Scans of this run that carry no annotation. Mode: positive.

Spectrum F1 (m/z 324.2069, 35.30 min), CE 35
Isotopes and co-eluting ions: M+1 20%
(269.1241) 37 | (268.1223) 100 | (212.1148) 5.

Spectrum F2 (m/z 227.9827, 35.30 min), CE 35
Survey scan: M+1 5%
(210.0904) 6 | (209.2082) 5 | (192.1326) 3 | (191.0313) 2 | (186.9527) 100.

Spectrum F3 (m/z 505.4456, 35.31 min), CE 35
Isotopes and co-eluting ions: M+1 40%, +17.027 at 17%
(487.0771) 38 | (477.4160) 16 | (470.3952) 12 | (463.7666) 9 | (460.9952) 8 | (435.4112) 10 | (424.4250) 9 | (313.1966) 47 | (311.8026) 10 | (283.1237) 15 | (267.2087) 9 | (255.1187) 100.

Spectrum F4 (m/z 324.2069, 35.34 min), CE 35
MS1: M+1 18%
(268.1307) 100 | (212.1157) 3.

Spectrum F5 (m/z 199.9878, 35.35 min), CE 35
(182.0467) 5 | (181.1129) 2 | (172.0361) 3 | (158.8911) 100 | (96.9872) 4 | (82.9096) 2.

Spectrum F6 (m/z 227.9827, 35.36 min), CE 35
(209.9731) 3 | (209.1384) 10 | (186.9182) 100 | (132.9840) 2 | (108.9852) 3.

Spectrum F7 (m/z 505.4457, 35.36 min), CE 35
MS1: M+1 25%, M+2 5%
(486.9858) 48 | (463.8227) 41 | (459.9256) 22 | (445.3697) 15 | (412.8986) 41 | (313.2820) 100 | (293.2705) 19 | (264.8762) 20 | (255.1049) 20.

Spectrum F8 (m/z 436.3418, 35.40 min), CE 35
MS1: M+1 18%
(419.3921) 3 | (418.4305) 8 | (404.8676) 2 | (391.2283) 100 | (279.2951) 3.

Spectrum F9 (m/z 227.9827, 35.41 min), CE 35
(210.2349) 3 | (186.9318) 100 | (135.1047) 2.

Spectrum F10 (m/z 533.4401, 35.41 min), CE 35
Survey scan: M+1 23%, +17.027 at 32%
(516.3575) 92 | (515.1452) 29 | (505.2844) 37 | (498.8381) 37 | (491.9839) 27 | (487.4865) 70 | (467.8337) 100 | (452.0704) 50 | (414.1932) 34 | (402.7246) 26 | (388.2021) 24 | (367.4191) 21 | (359.4427) 37 | (279.0897) 32 | (262.9319) 21 | (168.8286) 24.

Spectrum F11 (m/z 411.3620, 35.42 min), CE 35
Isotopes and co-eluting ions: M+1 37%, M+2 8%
(407.7464) 4 | (403.8174) 6 | (399.1497) 2 | (398.1064) 5 | (395.4109) 100 | (385.3536) 6 | (383.3916) 2 | (371.3939) 4 | (355.3419) 4 | (340.0157) 2 | (327.1963) 3 | (301.2448) 14 | (287.1133) 4 | (279.0628) 7 | (273.2074) 2 | (271.1393) 3 | (221.2368) 4 | (219.2537) 5 | (215.2733) 2 | (213.2614) 2 | (188.8420) 3 | (173.0681) 2 | (160.9240) 3.

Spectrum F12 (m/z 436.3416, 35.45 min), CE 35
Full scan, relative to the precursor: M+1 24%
(430.5022) 5 | (420.1478) 3 | (419.1854) 22 | (401.2020) 4 | (395.9051) 6 | (392.1382) 100 | (391.3215) 26 | (376.9449) 4 | (374.4622) 3 | (373.1334) 5 | (325.2757) 3 | (297.3474) 7 | (291.2606) 3 | (270.0878) 4 | (251.9893) 3 | (251.0311) 4 | (187.1086) 3 | (177.1260) 3 | (175.1458) 3 | (155.0774) 5.

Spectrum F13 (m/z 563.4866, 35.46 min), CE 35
(553.8538) 61 | (549.3573) 29 | (545.9631) 82 | (544.7982) 26 | (532.3643) 26 | (526.6964) 76 | (523.9420) 29 | (517.4494) 56 | (505.1624) 24 | (469.2789) 29 | (459.6651) 43 | (438.9797) 32 | (428.0698) 25 | (411.2543) 24 | (370.1410) 51 | (349.1793) 47 | (313.0621) 100 | (255.0924) 63 | (211.0478) 24.

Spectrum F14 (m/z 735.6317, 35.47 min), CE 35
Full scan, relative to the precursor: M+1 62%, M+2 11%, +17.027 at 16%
(725.9898) 100 | (543.0310) 58 | (368.9610) 78 | (311.5037) 38 | (309.3983) 78.

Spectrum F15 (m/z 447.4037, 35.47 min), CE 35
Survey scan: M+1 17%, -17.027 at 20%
(431.2869) 20 | (429.4732) 100 | (414.7499) 14 | (411.2555) 25 | (405.9287) 10 | (387.8214) 15 | (384.4737) 23 | (375.3869) 9 | (331.4031) 7 | (317.2046) 20 | (313.1335) 96 | (312.1132) 18 | (297.2689) 20 | (279.1208) 17 | (261.1016) 14 | (233.2346) 18 | (171.0783) 15.

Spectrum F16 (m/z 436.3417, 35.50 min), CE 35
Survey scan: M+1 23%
(427.1672) 2 | (412.9695) 2 | (394.8037) 3 | (391.0567) 100.

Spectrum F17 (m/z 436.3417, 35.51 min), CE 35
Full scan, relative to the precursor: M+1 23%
(431.1986) 8 | (421.9846) 6 | (420.3444) 10 | (419.2826) 33 | (396.9666) 4 | (393.9028) 3 | (392.1351) 100 | (391.1931) 71 | (389.2296) 6 | (365.3407) 6 | (335.3425) 4 | (283.3523) 3.

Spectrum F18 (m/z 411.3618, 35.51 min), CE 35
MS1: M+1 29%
(394.0745) 4 | (393.4384) 100 | (383.4436) 5 | (369.9154) 13 | (355.7153) 3 | (353.2548) 5 | (339.3801) 5 | (338.0415) 6 | (310.2402) 4 | (299.2769) 7 | (297.3044) 6 | (271.2446) 15 | (267.1859) 3 | (241.0500) 3 | (225.1412) 8 | (214.9555) 5 | (201.1910) 10 | (190.7971) 4 | (177.1644) 17 | (175.1140) 4 | (173.0508) 9 | (163.0831) 16 | (157.0058) 19 | (148.9108) 3 | (145.1530) 5 | (142.0255) 6 | (135.1630) 11 | (121.0131) 3.

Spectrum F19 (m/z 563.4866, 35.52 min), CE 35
(554.3541) 27 | (552.9927) 40 | (546.5739) 24 | (545.0651) 23 | (543.0375) 10 | (527.9012) 20 | (512.7544) 20 | (510.2402) 9 | (509.0847) 11 | (502.1572) 12 | (371.2165) 30 | (325.2708) 21 | (313.1430) 100 | (280.1559) 10 | (173.0620) 14.

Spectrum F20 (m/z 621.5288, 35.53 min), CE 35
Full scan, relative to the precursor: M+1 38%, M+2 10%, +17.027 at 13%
(615.3028) 53 | (608.1548) 100 | (593.0302) 42 | (579.1680) 32 | (577.4782) 23 | (575.5890) 29 | (547.2804) 19 | (447.4023) 32 | (355.6624) 55 | (333.1025) 68 | (313.2014) 61.

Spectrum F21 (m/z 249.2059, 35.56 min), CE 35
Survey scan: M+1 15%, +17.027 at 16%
(232.0513) 3 | (231.0342) 19 | (221.2517) 4 | (208.0436) 4 | (203.0384) 6 | (191.2176) 3 | (175.0191) 10 | (173.0365) 100 | (117.0056) 16 | (114.9546) 29 | (100.8593) 4.

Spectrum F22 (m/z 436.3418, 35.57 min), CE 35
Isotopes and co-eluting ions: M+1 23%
(428.2752) 6 | (427.5011) 7 | (419.6981) 26 | (419.0052) 15 | (395.9921) 6 | (392.2053) 100 | (391.2397) 73 | (311.2697) 5 | (299.3523) 3 | (282.9881) 5 | (268.2607) 7 | (257.2170) 4 | (235.2168) 6 | (154.1442) 4.

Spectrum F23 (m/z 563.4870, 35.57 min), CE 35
(555.3075) 64 | (545.7097) 46 | (544.7896) 42 | (542.6600) 15 | (541.5052) 17 | (535.4464) 20 | (522.9792) 12 | (519.4789) 37 | (516.8917) 22 | (475.2319) 14 | (429.0992) 19 | (371.4124) 15 | (357.6801) 25 | (353.2703) 60 | (351.1031) 25 | (324.3585) 19 | (313.2866) 100 | (267.3011) 12 | (255.3054) 22.

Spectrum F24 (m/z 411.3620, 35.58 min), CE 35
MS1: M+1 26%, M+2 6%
(403.0041) 10 | (396.0604) 9 | (394.0702) 27 | (393.2258) 100 | (383.2812) 6 | (375.7886) 11 | (367.8617) 9 | (364.9301) 6 | (358.7184) 10 | (331.2293) 5 | (323.2213) 9 | (311.2318) 4 | (295.3628) 19 | (290.9900) 7 | (275.0988) 9 | (273.0798) 16 | (271.1623) 21 | (261.2518) 7 | (247.2542) 6 | (243.2982) 7 | (225.0409) 14 | (215.0568) 5 | (213.0128) 7 | (203.0851) 8 | (198.9213) 6 | (191.0753) 6 | (173.0677) 6 | (167.1033) 8 | (163.0114) 13 | (159.1644) 5 | (143.0372) 9 | (140.8504) 5 | (131.0571) 8 | (127.1008) 8.

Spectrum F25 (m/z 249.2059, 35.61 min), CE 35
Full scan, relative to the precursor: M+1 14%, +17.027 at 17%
(231.0415) 13 | (221.1662) 4 | (208.0620) 4 | (203.0657) 4 | (174.8628) 11 | (173.0469) 100 | (117.0267) 16 | (100.9920) 7.

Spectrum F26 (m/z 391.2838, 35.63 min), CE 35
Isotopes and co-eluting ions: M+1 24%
(382.8824) 5 | (373.6829) 14 | (364.4363) 5 | (361.0067) 6 | (356.1848) 3 | (349.1049) 7 | (330.3838) 3 | (288.2379) 5 | (279.9257) 24 | (279.0867) 7 | (271.1974) 3 | (261.8937) 6 | (237.9525) 3 | (168.0169) 5 | (167.0714) 22 | (149.9092) 49 | (148.9555) 100.

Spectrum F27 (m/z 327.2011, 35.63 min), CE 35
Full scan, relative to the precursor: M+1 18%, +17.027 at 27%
(310.3743) 5 | (309.1929) 40 | (306.9459) 6 | (303.8610) 4 | (300.3354) 4 | (297.7831) 9 | (291.2720) 3 | (285.8074) 34 | (283.9575) 3 | (283.3274) 14 | (271.0110) 6 | (270.2227) 34 | (269.2988) 9 | (265.1908) 10 | (253.1144) 2 | (251.0230) 35 | (247.0517) 4 | (239.9744) 2 | (239.1637) 26 | (233.0620) 8 | (221.1932) 15 | (215.1945) 4 | (213.2201) 4 | (177.0712) 45 | (175.0217) 16 | (168.0182) 3 | (132.9893) 100 | (130.9504) 4.

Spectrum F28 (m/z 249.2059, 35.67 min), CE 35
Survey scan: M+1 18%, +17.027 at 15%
(231.1505) 21 | (203.0981) 6 | (193.1607) 7 | (175.0862) 8 | (173.0151) 100 | (116.9325) 13 | (114.9477) 42 | (100.9512) 4.

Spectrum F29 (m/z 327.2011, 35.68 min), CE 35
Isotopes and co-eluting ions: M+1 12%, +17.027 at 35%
(310.0269) 4 | (309.3108) 34 | (306.3752) 4 | (303.9202) 12 | (299.3238) 26 | (291.3623) 3 | (285.9914) 29 | (285.0784) 4 | (283.0974) 32 | (281.1656) 8 | (279.0963) 2 | (270.2723) 51 | (269.2080) 12 | (265.2056) 11 | (251.0716) 65 | (242.0357) 2 | (239.0827) 15 | (233.0550) 12 | (229.1992) 5 | (228.2282) 6 | (221.0956) 31 | (214.8488) 14 | (211.2185) 3 | (198.8397) 2 | (177.0941) 63 | (174.8589) 8 | (168.8403) 3 | (132.9902) 100.

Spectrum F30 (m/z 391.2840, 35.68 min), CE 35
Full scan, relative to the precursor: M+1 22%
(382.9212) 24 | (375.3397) 20 | (374.3256) 55 | (371.4517) 15 | (364.3567) 5 | (360.9264) 8 | (350.8821) 29 | (346.7610) 15 | (343.6514) 10 | (333.1491) 4 | (329.3017) 7 | (316.2010) 4 | (313.2321) 5 | (303.0051) 4 | (280.0471) 58 | (278.3152) 11 | (209.1741) 9 | (189.1324) 4 | (181.1639) 6 | (167.9030) 8 | (167.0063) 13 | (150.0574) 73 | (148.9817) 100 | (110.9608) 10.

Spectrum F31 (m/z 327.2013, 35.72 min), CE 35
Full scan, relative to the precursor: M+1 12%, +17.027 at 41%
(311.7609) 3 | (309.2695) 31 | (308.3268) 2 | (304.2438) 3 | (299.3542) 14 | (297.3541) 3 | (295.1567) 3 | (289.7796) 2 | (285.7136) 17 | (283.0498) 18 | (281.2714) 2 | (270.1704) 32 | (269.0829) 15 | (265.0659) 12 | (250.9603) 58 | (239.0525) 20 | (234.1907) 3 | (233.0956) 12 | (227.7905) 5 | (221.1017) 28 | (215.0469) 14 | (177.0665) 38 | (174.9926) 4 | (152.9956) 3 | (133.0237) 100.

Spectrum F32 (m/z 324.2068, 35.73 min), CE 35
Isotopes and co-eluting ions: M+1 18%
(269.2249) 52 | (268.1761) 100 | (212.1472) 4.

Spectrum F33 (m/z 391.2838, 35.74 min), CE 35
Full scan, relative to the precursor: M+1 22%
(375.2299) 30 | (374.2605) 35 | (373.3484) 9 | (368.6918) 7 | (365.2990) 24 | (355.9790) 14 | (351.1367) 22 | (347.0115) 26 | (345.7844) 7 | (318.3100) 5 | (280.2850) 11 | (278.8503) 31 | (273.9418) 5 | (266.9955) 6 | (266.2067) 8 | (167.9265) 15 | (166.9774) 27 | (149.9571) 77 | (148.9647) 100 | (113.9802) 5.

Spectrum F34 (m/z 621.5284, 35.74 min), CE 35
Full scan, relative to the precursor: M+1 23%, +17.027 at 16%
(603.9446) 44 | (603.2962) 32 | (593.4622) 36 | (577.2683) 44 | (559.1495) 100 | (515.6115) 44 | (487.2580) 52 | (438.5021) 32 | (371.1083) 99 | (329.3350) 36 | (313.0967) 52 | (255.0285) 79.

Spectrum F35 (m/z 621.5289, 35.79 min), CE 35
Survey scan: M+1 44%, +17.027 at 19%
(612.5573) 36 | (604.0925) 100 | (580.2111) 32 | (483.6515) 35 | (429.2590) 23 | (383.3809) 28 | (313.3101) 38 | (308.8489) 56 | (254.8445) 23.

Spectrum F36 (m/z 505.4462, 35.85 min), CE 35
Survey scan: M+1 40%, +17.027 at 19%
(488.1561) 27 | (486.8560) 34 | (484.3692) 30 | (482.5070) 13 | (469.4006) 17 | (464.3160) 19 | (460.1903) 13 | (336.7455) 25 | (328.9986) 30 | (312.9396) 100 | (310.3412) 11 | (279.2627) 14.

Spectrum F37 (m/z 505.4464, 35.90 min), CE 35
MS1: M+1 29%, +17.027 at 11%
(499.1977) 30 | (489.9000) 29 | (488.2382) 39 | (487.0971) 37 | (486.4769) 21 | (468.7522) 9 | (463.9423) 20 | (407.1388) 13 | (389.2769) 9 | (332.2038) 12 | (329.2204) 14 | (313.1784) 100 | (197.1460) 12 | (175.0978) 42.

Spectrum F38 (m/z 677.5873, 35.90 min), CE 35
(667.8151) 46 | (660.1288) 100 | (570.1641) 73 | (427.1913) 89.

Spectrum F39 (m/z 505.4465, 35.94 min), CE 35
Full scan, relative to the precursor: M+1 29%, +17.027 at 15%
(488.3444) 60 | (487.1187) 100 | (445.0864) 61 | (443.8227) 56 | (410.0992) 32 | (389.9220) 48 | (360.8259) 60 | (254.9641) 60 | (224.1979) 60 | (175.0263) 48.

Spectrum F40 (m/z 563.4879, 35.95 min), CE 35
(549.1790) 100 | (543.2267) 66 | (538.9478) 23 | (535.5775) 41 | (530.6411) 25 | (520.3708) 50 | (475.9303) 52 | (473.3775) 16 | (450.2149) 27 | (371.1956) 66 | (370.1300) 19 | (369.4561) 29 | (362.0455) 16 | (313.1848) 95 | (302.1325) 27 | (282.1719) 49.

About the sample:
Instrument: LTQ-FT (Thermo Fisher Scientific)
Sample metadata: blank or medium control
Title: LC-MS analysis of parsley
